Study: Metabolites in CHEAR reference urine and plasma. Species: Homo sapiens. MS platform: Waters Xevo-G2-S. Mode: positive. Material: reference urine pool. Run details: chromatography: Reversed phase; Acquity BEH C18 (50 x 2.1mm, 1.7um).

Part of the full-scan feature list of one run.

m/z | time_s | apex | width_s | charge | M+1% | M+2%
214.990 | 198 | 5.8e2 | 5 | - | - | -
257.084 | 198 | 5.2e2 | 5 | - | - | -
231.134 | 198 | 4.2e2 | 9 | - | - | -
329.175 | 198 | 3.3e2 | 5 | - | - | -
200.015 | 198 | 2.4e2 | 7 | - | - | -
329.161 | 199 | 1.6e2 | 7 | - | - | -
225.114 | 199 | 1.1e2 | 12 | - | - | -
116.043 | 199 | 1.0e2 | 8 | - | - | -
145.068 | 200 | 5.1e2 | 5 | - | - | -
170.079 | 200 | 4.0e2 | 16 | - | - | -
239.061 | 200 | 3.2e2 | 6 | - | - | -
257.130 | 200 | 3.2e2 | 6 | - | - | -
257.107 | 200 | 2.9e2 | 6 | - | - | -
91.055 | 200 | 1.1e2 | 8 | - | - | -
276.154 | 201 | 4.0e2 | 6 | - | - | -
130.063 | 201 | 2.8e2 | 10 | - | - | -
171.145 | 201 | 1.3e2 | 8 | - | - | -
299.138 | 202 | 2.9e2 | 10 | - | - | -
200.036 | 202 | 1.9e2 | 19 | - | - | -
194.118 | 203 | 6.8e2 | 14 | - | - | -
146.071 | 203 | 5.0e2 | 5 | - | - | -
236.150 | 203 | 2.3e2 | 12 | - | - | -
224.135 | 204 | 3.7e2 | 11 | - | - | -
110.074 | 204 | 2.2e2 | 12 | - | - | -
324.142 | 205 | 4.2e2 | 8 | - | - | -
200.023 | 205 | 2.6e2 | 10 | - | - | -
323.136 | 205 | 2.1e2 | 6 | - | - | -
171.078 | 205 | 2.1e2 | 6 | - | - | -
344.186 | 205 | 2.1e2 | 7 | - | - | -
141.985 | 205 | 1.9e2 | 17 | - | - | -
112.027 | 205 | 1.2e2 | 7 | - | - | -
97.078 | 206 | 2.4e2 | 8 | - | - | -
300.142 | 207 | 2.1e2 | 6 | - | - | -
199.009 | 207 | 1.9e2 | 7 | - | - | -
97.071 | 207 | 1.4e2 | 6 | - | - | -
194.126 | 208 | 5.2e2 | 9 | - | - | -
279.081 | 208 | 2.0e2 | 8 | - | - | -
194.106 | 208 | 1.8e2 | 11 | - | - | -
181.030 | 209 | 2.4e2 | 22 | - | - | -
253.082 | 210 | 6.2e2 | 6 | - | - | -
185.089 | 210 | 5.5e2 | 6 | - | - | -
142.047 | 210 | 3.5e2 | 11 | - | - | -
222.117 | 210 | 2.5e2 | 17 | - | - | -
257.110 | 210 | 2.2e2 | 6 | - | - | -
139.984 | 210 | 1.3e2 | 10 | - | - | -
313.149 | 210 | 1.2e2 | 10 | - | - | -
112.016 | 210 | 1.1e2 | 9 | - | - | -
221.034 | 211 | 4.9e2 | 14 | - | - | -
116.049 | 211 | 4.5e2 | 11 | - | - | -
253.067 | 211 | 3.2e2 | 4 | - | - | -
89.037 | 211 | 1.7e2 | 12 | - | - | -
103.041 | 211 | 1.7e2 | 7 | - | - | -
287.156 | 211 | 1.2e2 | 11 | - | - | -
145.067 | 212 | 6.3e2 | 6 | - | - | -
117.052 | 212 | 5.1e2 | 9 | - | - | -
116.052 | 212 | 2.6e2 | 13 | - | - | -
353.183 | 213 | 1.3e2 | 8 | - | - | -
160.250 | 213 | 8.0e1 | 9 | - | - | -
194.120 | 215 | 6.9e2 | 11 | - | - | -
469.151 | 215 | 5.5e2 | 5 | - | - | -
183.092 | 215 | 5.1e2 | 5 | - | - | -
534.303 | 215 | 2.6e2 | 4 | - | - | -
222.126 | 215 | 1.2e2 | 10 | - | - | -
157.967 | 215 | 1.0e2 | 9 | - | - | -
452.202 | 215 | 1.0e2 | 7 | - | - | -
470.171 | 216 | 4.5e2 | 3 | - | - | -
260.142 | 217 | 4.7e2 | 5 | - | - | -
236.148 | 217 | 1.8e2 | 9 | - | - | -
152.016 | 217 | 1.7e2 | 7 | - | - | -
178.124 | 217 | 1.5e2 | 11 | - | - | -
230.138 | 218 | 5.0e2 | 9 | - | - | -
240.114 | 218 | 2.3e2 | 8 | - | - | -
155.979 | 218 | 2.2e2 | 12 | - | - | -
134.058 | 219 | 2.6e2 | 12 | - | - | -
244.136 | 219 | 1.4e2 | 5 | - | - | -
317.164 | 219 | 9.1e1 | 7 | - | - | -
112.021 | 220 | 6.8e2 | 6 | - | - | -
222.109 | 220 | 2.9e2 | 8 | - | - | -
257.118 | 221 | 3.3e2 | 12 | - | - | -
145.088 | 221 | 2.5e2 | 3 | - | - | -
356.163 | 221 | 2.5e2 | 9 | - | - | -
239.059 | 221 | 1.4e2 | 9 | - | - | -
122.074 | 221 | 1.2e2 | 8 | - | - | -
476.340 | 222 | 4.2e2 | 5 | - | - | -
171.147 | 222 | 2.4e2 | 22 | - | - | -
140.015 | 222 | 1.1e2 | 9 | - | - | -
170.079 | 224 | 3.1e2 | 8 | - | - | -
256.112 | 224 | 2.0e2 | 7 | - | - | -
140.001 | 225 | 5.0e2 | 5 | - | - | -
260.144 | 225 | 4.2e2 | 4 | - | - | -
171.153 | 225 | 2.7e2 | 12 | - | - | -
157.977 | 225 | 2.5e2 | 11 | - | - | -
286.151 | 225 | 1.9e2 | 6 | - | - | -
194.107 | 225 | 1.8e2 | 9 | - | - | -
205.619 | 226 | 4.0e2 | 4 | - | - | -
300.142 | 226 | 1.6e2 | 12 | - | - | -
116.053 | 227 | 1.8e2 | 7 | - | - | -
239.070 | 227 | 1.4e2 | 6 | - | - | -
142.050 | 228 | 3.8e2 | 6 | - | - | -
222.120 | 228 | 2.6e2 | 9 | - | - | -
